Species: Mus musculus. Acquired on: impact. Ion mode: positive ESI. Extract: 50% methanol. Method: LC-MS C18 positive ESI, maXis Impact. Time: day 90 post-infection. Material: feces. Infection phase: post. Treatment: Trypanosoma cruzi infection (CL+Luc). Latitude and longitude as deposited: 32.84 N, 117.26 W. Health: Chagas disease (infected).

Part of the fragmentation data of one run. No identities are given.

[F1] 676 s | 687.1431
**up to 5%** 525.3506 / 380.2464 / 117.0945
**5 to 20%** 447.2921 / 679.4582 / 621.4157 / 438.2878 / 467.3086 / 409.2673 / 505.3335 / 496.3289 / 563.3746 / 389.2507
**over 50%** 687.1356

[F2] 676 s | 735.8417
**up to 5%** 540.3550 / 438.2865 / 409.2674 / 395.2523 / 175.1351 / 447.2912 / 511.3340
**5 to 20%** 117.0942 / 453.2931 / 482.3134 / 679.4574 / 467.3089 / 424.2717
**over 50%** 735.8342

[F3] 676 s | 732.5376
**over 50%** 482.3148 / 453.2922 / 447.2916 / 117.0945 / 511.3355 / 679.4595 / 419.2623 / 438.2875 / 409.2692 / 175.1358 / 424.2728 / 540.3564 / 621.4163 / 505.3337

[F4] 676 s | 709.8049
**up to 5%** 688.4735
**5 to 20%** 707.1498 / 688.1411 / 707.9702 / 707.7166 / 707.4728 / 708.2188
**20 to 50%** 706.4825 / 687.8069 / 706.8155 / 706.1487
**over 50%** 687.1354 / 686.8012 / 687.4693

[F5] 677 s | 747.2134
**over 50%** 475.3064 / 504.3277 / 447.2903 / 117.0943 / 446.2855 / 438.2885 / 679.4576 / 737.4992 / 505.3322 / 721.1544 / 417.2633 / 496.3310 / 621.4179 / 744.4940

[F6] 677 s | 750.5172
**up to 5%** 621.4143 / 447.2914 / 475.3055 / 438.2864 / 679.4568 / 467.3068 / 563.3745
**5 to 20%** 117.0940 / 504.3262 / 505.3300 / 446.2841 / 389.2484 / 737.4972
**over 50%** 750.5090

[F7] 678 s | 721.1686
**over 50%** 438.2872 / 431.2775 / 460.3017 / 447.2918 / 701.4722 / 679.4578 / 117.0940 / 409.2665 / 175.1356 / 563.3741 / 496.3289 / 467.3070 / 621.4175 / 505.3321

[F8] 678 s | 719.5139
**over 50%** 117.0938 / 175.1354 / 716.4853 / 460.2990 / 447.2894 / 433.2751 / 716.1526 / 563.3701 / 489.3186 / 389.2528 / 491.3188 / 431.2756 / 679.4574 / 505.3323

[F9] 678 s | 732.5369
**over 50%** 117.0939 / 453.2924 / 447.2914 / 467.3070 / 621.4133 / 505.3328 / 511.3338 / 175.1355 / 482.3120 / 424.2722 / 709.4655 / 679.4579 / 540.3585 / 563.3739

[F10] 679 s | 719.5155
**over 50%** 117.0939 / 679.4574 / 447.2916 / 491.3170 / 505.3318 / 621.4152 / 460.3006 / 563.3737 / 489.3195 / 467.3077 / 438.2861 / 175.1357 / 431.2787 / 402.2591

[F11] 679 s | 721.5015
**5 to 20%** 489.3199 / 438.2853 / 117.0934 / 431.2796 / 679.4585 / 460.2986 / 402.2575 / 496.3290 / 447.2910 / 409.2663 / 621.4152 / 547.3635 / 433.2771
**over 50%** 721.4921

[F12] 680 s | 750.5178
**up to 5%** 737.4963 / 563.3747 / 417.2632 / 504.3235 / 621.4128 / 438.2883 / 679.4555
**5 to 20%** 117.0948 / 447.2914 / 475.3069 / 505.3313 / 446.2845 / 467.3081
**over 50%** 750.5081

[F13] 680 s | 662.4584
**over 50%** 659.9319 / 117.0933 / 446.2874 / 395.2498 / 660.1898 / 115.0780 / 133.0886 / 175.1347 / 533.3436 / 660.4432 / 628.4021 / 563.3643 / 87.0487 / 482.3115

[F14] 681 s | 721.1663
**up to 5%** 665.4423 / 117.0945 / 409.2673 / 467.3102 / 621.4160 / 433.2758
**5 to 20%** 447.2925 / 438.2878 / 489.3221 / 431.2800 / 505.3340 / 460.3001 / 679.4557
**over 50%** 721.1588

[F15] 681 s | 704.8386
**20 to 50%** 447.2921 / 687.1367 / 679.4595 / 505.3320 / 563.3727 / 117.0944 / 389.2527 / 621.4174 / 438.2896 / 467.3108
**over 50%** 701.8119 / 686.8022 / 701.4771 / 702.1466

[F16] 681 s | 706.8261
**5 to 20%** 409.2660 / 687.4694 / 438.2870 / 467.3081 / 679.4590 / 496.3294 / 447.2914 / 505.3348 / 389.2502 / 621.4192 / 563.3759
**20 to 50%** 687.1362 / 686.8013
**over 50%** 706.8178

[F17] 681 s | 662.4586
**over 50%** 117.0946 / 133.0890 / 660.1901 / 447.2835 / 403.2532 / 592.3802 / 175.1372 / 563.3588 / 541.3514 / 461.2921 / 89.0632 / 446.2828 / 497.3183 / 659.9280

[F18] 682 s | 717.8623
**over 50%** 431.2803 / 438.2868 / 447.2921 / 460.3017 / 402.2604 / 117.0947 / 489.3216 / 433.2751 / 679.4586 / 505.3328 / 621.4154 / 665.4431 / 175.1352 / 389.2512

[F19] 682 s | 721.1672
**up to 5%** 409.2672 / 489.3215 / 433.2768 / 117.0947 / 402.2611 / 607.4017 / 518.3412 / 679.4587
**5 to 20%** 431.2808 / 460.3015 / 447.2929 / 438.2887 / 467.3103
**over 50%** 721.1600

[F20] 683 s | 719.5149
**over 50%** 117.0949 / 447.2929 / 460.3032 / 505.3351 / 433.2772 / 679.4596 / 621.4182 / 489.3214 / 438.2892 / 563.3771 / 491.3201 / 431.2805 / 467.3113 / 665.4446

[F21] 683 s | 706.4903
**5 to 20%** 447.2928 / 679.4596 / 467.3086 / 409.2672 / 438.2883 / 621.4177 / 496.3305 / 505.3339 / 563.3764 / 380.2471 / 525.3510 / 389.2516 / 687.1404
**over 50%** 706.4841

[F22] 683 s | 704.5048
**20 to 50%** 380.2473 / 701.4778
**over 50%** 447.2926 / 438.2886 / 679.4594 / 505.3327 / 621.4160 / 496.3305 / 467.3088 / 389.2511 / 563.3768 / 409.2680 / 117.0950 / 701.8127

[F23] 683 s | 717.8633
**over 50%** 460.3020 / 431.2802 / 438.2877 / 447.2928 / 679.4611 / 117.0943 / 467.3093 / 433.2770 / 409.2681 / 665.4425 / 489.3212 / 175.1350 / 496.3307 / 621.4163

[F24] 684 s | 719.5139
**over 50%** 447.2934 / 117.0950 / 460.3026 / 621.4197 / 431.2811 / 175.1362 / 438.2905 / 409.2689 / 563.3774 / 505.3339 / 679.4623 / 491.3197 / 665.4450 / 489.3249

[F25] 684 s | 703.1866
**over 50%** 447.2929 / 438.2892 / 409.2684 / 467.3103 / 679.4601 / 389.2521 / 505.3352 / 621.4185 / 496.3313 / 563.3776 / 525.3524 / 175.1361 / 380.2482 / 117.0951

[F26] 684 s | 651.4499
**over 50%** 649.4200 / 648.4435 / 395.2517 / 175.1369 / 648.9393 / 133.0898 / 475.3118 / 511.3288 / 482.3180 / 446.2868 / 157.1247 / 468.3055 / 569.3861 / 467.3138

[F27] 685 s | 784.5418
**up to 5%** 737.5019 / 447.2918 / 439.2797 / 526.3433 / 157.1235 / 410.2580 / 409.2668 / 584.3867 / 115.0791 / 467.3096 / 505.3304
**5 to 20%** 117.0951 / 468.2990
**over 50%** 784.5358

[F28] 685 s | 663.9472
**5 to 20%** 467.3092 / 453.2878 / 409.2680 / 554.3765 / 117.0946 / 518.3429 / 525.3477 / 393.2090 / 621.4208 / 438.2890 / 547.3657 / 177.1142 / 389.2441
**over 50%** 663.9449

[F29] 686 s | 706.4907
**5 to 20%** 447.2935 / 438.2899 / 467.3116 / 505.3354 / 409.2685 / 679.4613 / 621.4197 / 496.3310 / 389.2531 / 563.3781 / 380.2486 / 525.3531 / 117.0949
**over 50%** 706.4869

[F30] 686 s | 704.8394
**over 50%** 447.2943 / 679.4613 / 438.2908 / 505.3356 / 563.3766 / 467.3114 / 621.4199 / 389.2520 / 409.2698 / 496.3316 / 117.0950 / 380.2478 / 525.3531 / 175.1363

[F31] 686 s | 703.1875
**20 to 50%** 554.3751
**over 50%** 679.4620 / 438.2907 / 447.2934 / 467.3107 / 409.2699 / 505.3363 / 496.3314 / 621.4199 / 389.2524 / 380.2487 / 563.3773 / 117.0950 / 525.3533

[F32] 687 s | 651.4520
**20 to 50%** 649.4342 / 511.3364 / 177.1173 / 651.4482 / 157.1261 / 505.3308 / 133.0900 / 554.3710 / 99.0853
**over 50%** 648.4415 / 496.3336 / 648.9283 / 117.0954 / 621.4192

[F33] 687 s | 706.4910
**up to 5%** 380.2488 / 117.0953
**5 to 20%** 467.3121 / 447.2953 / 438.2909 / 679.4630 / 409.2708 / 505.3366 / 621.4202 / 496.3324 / 389.2533 / 563.3782 / 525.3535
**over 50%** 706.4875

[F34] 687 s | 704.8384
**20 to 50%** 175.1370
**over 50%** 447.2951 / 679.4617 / 621.4202 / 438.2913 / 505.3361 / 563.3782 / 467.3128 / 496.3326 / 409.2698 / 389.2537 / 117.0957 / 525.3539 / 380.2493

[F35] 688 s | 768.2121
**over 50%** 447.2947 / 175.1364 / 117.0953 / 438.2911 / 737.5045 / 621.4207 / 157.1263 / 505.3363 / 233.1774 / 679.4666 / 446.2886 / 496.3339 / 417.2669 / 475.3117

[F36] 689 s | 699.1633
**20 to 50%** 525.3564 / 380.2505
**over 50%** 447.2961 / 505.3383 / 621.4221 / 117.0953 / 679.4640 / 563.3784 / 409.2717 / 389.2547 / 438.2913 / 175.1375 / 467.3123 / 496.3348

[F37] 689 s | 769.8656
**up to 5%** 117.0955 / 438.2936 / 504.3318 / 175.1370 / 467.3147 / 533.3527 / 446.2879 / 447.2973 / 475.3090 / 563.3818 / 409.2701 / 737.5030 / 505.3365
**over 50%** 769.8640

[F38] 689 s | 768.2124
**over 50%** 117.0959 / 447.2945 / 175.1367 / 737.5059 / 438.2906 / 446.2891 / 475.3084 / 233.1788 / 389.2553 / 505.3366 / 563.3811 / 679.4641 / 467.3142 / 753.5028

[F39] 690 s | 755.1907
**up to 5%** 117.0953 / 453.2946 / 438.2931 / 482.3188 / 419.2643 / 511.3435 / 679.4611 / 621.4208 / 496.3333
**5 to 20%** 706.4904 / 706.1561 / 706.8232 / 424.2798
**over 50%** 755.1887

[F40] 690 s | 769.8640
**up to 5%** 447.2963 / 505.3371 / 737.5060 / 438.2919 / 706.4885 / 117.0956 / 504.3317 / 496.3319 / 621.4243 / 679.4645 / 409.2702
**5 to 20%** 446.2898 / 475.3094
**over 50%** 769.8646

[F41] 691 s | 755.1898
**up to 5%** 424.2770 / 679.4659 / 447.2987 / 395.2561 / 482.3196 / 409.2717
**5 to 20%** 706.4894 / 706.1536 / 438.2927 / 706.8237 / 467.3141 / 453.2948 / 117.0954
**over 50%** 755.1899

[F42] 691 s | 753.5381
**20 to 50%** 175.1374 / 233.1812 / 511.3422 / 737.5074 / 467.3114 / 438.2908 / 679.4645
**over 50%** 706.4901 / 706.1532 / 117.0956 / 706.8208 / 453.2973 / 447.2987 / 409.2714

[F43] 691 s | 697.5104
**over 50%** 447.2959 / 117.0958 / 438.2935 / 467.3124 / 409.2708 / 389.2538 / 505.3378 / 621.4233 / 380.2512 / 563.3812 / 679.4639 / 175.1375 / 496.3333 / 525.3547

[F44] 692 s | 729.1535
**up to 5%** 726.5045 / 711.2305 / 727.4783 / 708.1577 / 726.8388
**5 to 20%** 707.4951 / 725.4991 / 725.8387 / 726.1680 / 707.8228
**20 to 50%** 707.1589
**over 50%** 706.4910 / 706.1569 / 706.8247

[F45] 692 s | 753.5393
**20 to 50%** 453.2975 / 409.2707 / 621.4260 / 419.2671 / 482.3181 / 175.1379 / 737.5068
**over 50%** 706.4911 / 706.1581 / 117.0960 / 447.2964 / 706.8285 / 511.3396 / 438.2931

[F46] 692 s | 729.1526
**up to 5%** 727.4846 / 726.8421 / 711.4808 / 711.2234
**5 to 20%** 725.8364 / 725.5009 / 707.4944 / 726.1705 / 707.8270 / 726.5015
**20 to 50%** 707.1603
**over 50%** 706.4908 / 706.1566 / 706.8265

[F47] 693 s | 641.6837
**up to 5%** 438.2951 / 389.2481 / 496.8348 / 431.2877 / 563.3748 / 380.2458 / 621.4231
**5 to 20%** 496.3338 / 467.3178 / 447.2917 / 554.3756 / 409.2766 / 505.3355
**over 50%** 641.6842

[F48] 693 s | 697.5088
**over 50%** 438.2948 / 117.0957 / 409.2725 / 505.3383 / 447.2959 / 467.3147 / 389.2555 / 679.4655 / 175.1383 / 563.3803 / 621.4205 / 380.2500 / 496.3347 / 525.3557

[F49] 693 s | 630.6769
**up to 5%** 518.3476 / 554.3772 / 512.3323 / 117.0945 / 525.3564 / 431.2842 / 366.2373 / 460.3072 / 547.3648 / 381.2421 / 438.2899
**5 to 20%** 467.3173 / 226.9546
**over 50%** 630.6784

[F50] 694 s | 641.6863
**up to 5%** 438.2950 / 389.2476 / 409.2698 / 489.8410 / 525.3514 / 447.2920
**5 to 20%** 496.3369 / 505.3276 / 467.3125 / 133.0906 / 554.3752 / 639.3982 / 563.3690
**over 50%** 641.6843

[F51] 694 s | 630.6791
**up to 5%** 158.9698 / 496.3315 / 525.3510 / 547.3782 / 554.8772 / 133.0903 / 518.3414 / 460.3036 / 518.8483 / 570.3641 / 482.3165
**5 to 20%** 226.9545 / 117.0958
**over 50%** 630.6758

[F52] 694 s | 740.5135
**up to 5%** 518.3507 / 157.1268 / 721.5018 / 409.2749
**5 to 20%** 721.1700 / 438.2913 / 117.0952 / 720.8295 / 737.5065 / 489.3222 / 460.3047 / 380.2507 / 467.3127
**over 50%** 740.5142

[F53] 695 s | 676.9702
**20 to 50%** 99.0850 / 468.3104 / 115.0793 / 584.3906 / 417.2680 / 133.0896 / 675.2172 / 562.3732
**over 50%** 674.7037 / 676.9659 / 674.9567 / 117.0958 / 674.4537 / 675.4590

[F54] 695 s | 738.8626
**over 50%** 735.8408 / 117.0950 / 736.1787 / 447.2974 / 438.2904 / 489.3253 / 175.1372 / 409.2686 / 563.3796 / 431.2868 / 736.4971 / 460.3056 / 389.2577 / 505.3370

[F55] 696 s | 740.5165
**up to 5%** 402.2620 / 447.2958 / 489.3238 / 433.2809 / 460.3055 / 409.2684 / 723.4877 / 547.3671 / 720.8324
**5 to 20%** 438.2911 / 737.5019 / 117.0956 / 431.2838
**over 50%** 740.5122

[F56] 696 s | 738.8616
**over 50%** 447.2980 / 117.0950 / 467.3115 / 438.2913 / 489.3269 / 460.3037 / 723.4881 / 175.1369 / 736.7439 / 496.3321 / 736.5027 / 433.2802 / 665.4510 / 409.2704

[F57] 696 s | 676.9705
**over 50%** 175.1385 / 490.3192 / 117.0962 / 475.3035 / 675.4543 / 674.7020 / 497.3239 / 461.2943 / 468.3029 / 674.4602 / 651.4342 / 526.3494 / 584.3785 / 533.3510

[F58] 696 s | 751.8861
**over 50%** 453.2962 / 424.2758 / 117.0955 / 438.2935 / 511.3431 / 737.5062 / 496.3335 / 482.3174 / 679.4635 / 621.4213 / 467.3132 / 175.1364 / 447.2966 / 409.2693

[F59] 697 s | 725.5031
**5 to 20%** 467.3110 / 707.1560 / 447.2931 / 438.2893 / 409.2707 / 679.4624 / 380.2496 / 117.0952 / 496.3324 / 621.4207
**20 to 50%** 706.4880 / 706.1556 / 706.8239
**over 50%** 725.5009

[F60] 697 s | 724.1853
**20 to 50%** 706.8245 / 721.8323 / 467.3105 / 496.3344 / 409.2717 / 438.2918 / 505.3353 / 389.2541 / 447.2960
**over 50%** 721.1648 / 706.1526 / 721.4983 / 706.4868 / 720.8287

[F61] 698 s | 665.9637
**20 to 50%** 417.2688 / 158.9697 / 424.2749 / 504.8291 / 117.0947 / 664.1931 / 467.3087 / 664.4409 / 663.1927
**over 50%** 663.9449 / 663.4429 / 665.9603 / 226.9551 / 663.6994

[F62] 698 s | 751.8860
**20 to 50%** 679.4656 / 511.3384 / 447.2941
**over 50%** 725.8340 / 725.5001 / 726.1697 / 482.3157 / 453.2971 / 438.2906 / 117.0955 / 175.1385 / 395.2535 / 737.5092 / 424.2741

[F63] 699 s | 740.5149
**up to 5%** 438.2907 / 460.3018 / 467.3126 / 117.0949 / 433.2811 / 447.2961 / 679.4605 / 496.3332 / 409.2698 / 665.4457
**5 to 20%** 431.2831 / 489.3232 / 737.5035
**over 50%** 740.5115

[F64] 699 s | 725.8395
**5 to 20%** 467.3116 / 706.4894 / 438.2893 / 706.1507 / 496.3330 / 447.2954 / 409.2700 / 679.4633 / 563.3774 / 525.3548 / 505.3352 / 389.2528 / 621.4211
**over 50%** 725.8340

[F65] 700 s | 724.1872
**over 50%** 438.2910 / 721.1616 / 447.2947 / 467.3118 / 679.4594 / 496.3320 / 706.1536 / 706.4883 / 563.3785 / 505.3351 / 621.4175 / 409.2694 / 117.0952 / 389.2525

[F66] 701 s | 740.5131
**up to 5%** 489.3239 / 402.2617 / 467.3117 / 117.0957 / 496.3311 / 723.4874 / 679.4615 / 621.4174 / 433.2791
**5 to 20%** 431.2821 / 438.2897 / 460.3039 / 737.5005
**over 50%** 740.5097

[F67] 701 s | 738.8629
**over 50%** 117.0949 / 489.3210 / 447.2945 / 438.2878 / 460.3005 / 679.4620 / 433.2781 / 665.4467 / 467.3109 / 621.4192 / 409.2702 / 723.4915 / 736.7385 / 563.3760

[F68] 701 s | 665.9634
**20 to 50%** 226.9545 / 663.4404 / 554.3770 / 117.0957 / 540.3633 / 525.3487 / 505.3318 / 388.2456 / 438.2862 / 432.2690 / 175.1360 / 453.2915 / 496.3305
**over 50%** 665.9576

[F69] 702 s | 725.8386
**5 to 20%** 467.3111 / 438.2895 / 409.2690 / 447.2937 / 496.3313 / 679.4590 / 621.4175 / 389.2519 / 380.2480 / 505.3356 / 563.3771 / 525.3528 / 117.0951
**over 50%** 725.8337

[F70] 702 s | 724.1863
**over 50%** 447.2931 / 467.3109 / 438.2905 / 505.3354 / 679.4608 / 621.4193 / 409.2683 / 496.3309 / 563.3766 / 117.0952 / 389.2531 / 525.3535 / 554.3729 / 380.2469

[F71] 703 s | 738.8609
**over 50%** 460.3024 / 431.2793 / 409.2686 / 723.4865 / 438.2896 / 467.3089 / 496.3317 / 679.4583 / 489.3216 / 433.2775 / 518.3447 / 447.2936 / 117.0955 / 402.2612

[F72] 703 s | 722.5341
**20 to 50%** 554.3735 / 117.0952
**over 50%** 467.3115 / 438.2893 / 409.2690 / 447.2943 / 496.3312 / 679.4609 / 505.3353 / 389.2526 / 621.4174 / 525.3522 / 563.3773 / 380.2483

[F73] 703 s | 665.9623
**20 to 50%** 505.3291 / 583.9004 / 496.3331 / 475.3001 / 497.3250 / 467.3066 / 563.3707 / 424.2769
**over 50%** 665.9557 / 226.9533 / 175.1365 / 554.3721 / 663.4405 / 438.2890

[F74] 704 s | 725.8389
**up to 5%** 117.0952
**5 to 20%** 438.2892 / 467.3104 / 447.2940 / 496.3300 / 679.4606 / 409.2690 / 525.3530 / 505.3353 / 563.3755 / 621.4177 / 389.2513 / 380.2469
**over 50%** 725.8330

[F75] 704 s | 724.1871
**20 to 50%** 554.3711
**over 50%** 447.2938 / 438.2887 / 679.4603 / 467.3102 / 505.3348 / 621.4190 / 496.3301 / 389.2529 / 409.2679 / 563.3770 / 525.3508 / 117.0949 / 467.8119

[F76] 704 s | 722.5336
**20 to 50%** 117.0950 / 438.7913
**over 50%** 467.3112 / 447.2938 / 409.2687 / 496.3315 / 438.2887 / 679.4606 / 525.3506 / 505.3344 / 621.4197 / 389.2516 / 563.3769 / 380.2476

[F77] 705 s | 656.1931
**up to 5%** 438.2897 / 133.0896 / 554.3717 / 489.3186 / 467.3077 / 389.2477 / 395.2519 / 461.2889 / 518.3502
**5 to 20%** 117.0954 / 519.3345 / 555.3587 / 410.2621
**over 50%** 656.1884

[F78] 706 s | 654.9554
**over 50%** 482.3163 / 652.6785 / 505.3331 / 511.3337 / 117.0955 / 491.3244 / 651.4312 / 548.3545 / 525.3501 / 651.9290 / 489.3234 / 577.3761 / 226.9560 / 518.3463

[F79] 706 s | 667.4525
**up to 5%** 475.3114 / 371.2421
**5 to 20%** 438.2893 / 525.3503 / 467.3076 / 554.3661 / 226.9534 / 496.8302 / 583.3950 / 447.2936 / 460.2969 / 612.4169 / 496.3275
**over 50%** 667.4471

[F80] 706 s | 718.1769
**over 50%** 505.3364 / 447.2941 / 117.0946 / 621.4186 / 679.4597 / 409.2700 / 467.3094 / 389.2507 / 714.7313 / 175.1355 / 438.2894 / 714.9793 / 563.3767 / 496.3302

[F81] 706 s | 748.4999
**up to 5%** 727.1703 / 745.1697 / 745.8411 / 726.0889 / 746.1738 / 744.5056 / 99.0840
**5 to 20%** 726.8349 / 744.8405 / 745.5081
**20 to 50%** 726.5048
**over 50%** 725.8331 / 725.4968 / 726.1676

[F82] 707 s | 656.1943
**up to 5%** 467.3115 / 389.2450 / 496.3276 / 519.3415 / 583.3875 / 505.3312 / 460.2992 / 468.3005 / 133.0892 / 554.3703 / 547.3643 / 117.0961 / 518.3466
**over 50%** 656.1917

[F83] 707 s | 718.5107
**over 50%** 447.2933 / 467.3102 / 438.2902 / 117.0950 / 505.3352 / 679.4599 / 563.3765 / 621.4190 / 409.2682 / 389.2513 / 496.3307 / 175.1361 / 525.3521 / 380.2483

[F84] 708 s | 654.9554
**over 50%** 460.3010 / 525.3503 / 554.8730 / 467.3084 / 117.0949 / 489.3161 / 496.3334 / 447.2888 / 563.3697 / 438.2942 / 380.2499 / 505.3188 / 389.2493 / 577.3749

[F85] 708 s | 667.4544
**5 to 20%** 496.3315 / 525.3483 / 467.3098 / 438.2952 / 409.2680 / 226.9525 / 583.4010 / 554.3740 / 380.2506 / 525.8508 / 447.2946 / 554.8825 / 583.8940
**over 50%** 667.4476

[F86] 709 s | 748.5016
**up to 5%** 745.8497 / 746.5109 / 744.4979 / 175.1364 / 746.1721
**5 to 20%** 726.8369 / 744.8380 / 745.1769 / 745.5137 / 727.1743
**20 to 50%** 726.5016
**over 50%** 725.8328 / 725.4985 / 726.1674

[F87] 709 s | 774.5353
**up to 5%** 409.2664 / 496.3372 / 540.3560 / 447.2931
**5 to 20%** 725.8330 / 725.5001 / 726.1672 / 424.2743 / 482.3130 / 117.0958 / 569.3770 / 453.2937 / 467.3135
**over 50%** 774.5309

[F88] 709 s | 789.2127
**up to 5%** 475.3073 / 737.5037 / 446.2879 / 186.1282 / 562.3710 / 504.3285 / 467.3116 / 417.2657 / 740.5079 / 447.2924
**5 to 20%** 725.8339 / 725.4951 / 117.0951
**over 50%** 789.2076

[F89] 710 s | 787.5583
**over 50%** 117.0956 / 505.3365 / 175.1369 / 417.2667 / 504.3283 / 533.3512 / 475.8100 / 475.3047 / 233.1765 / 157.1255 / 389.2472 / 679.4578 / 563.3783 / 740.5041

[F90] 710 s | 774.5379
**up to 5%** 438.2899 / 540.3574 / 467.3113 / 409.2675 / 424.2719 / 496.3313 / 726.5018 / 482.3112 / 737.5081
**5 to 20%** 725.4995 / 725.8323 / 726.1689 / 453.2960
**over 50%** 774.5315

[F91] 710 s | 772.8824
**20 to 50%** 453.2938 / 496.3340 / 117.0953 / 511.3392 / 424.2727 / 438.2907 / 157.1272 / 737.5026 / 726.5017 / 525.3521 / 467.3090
**over 50%** 725.8353 / 725.4998 / 726.1701
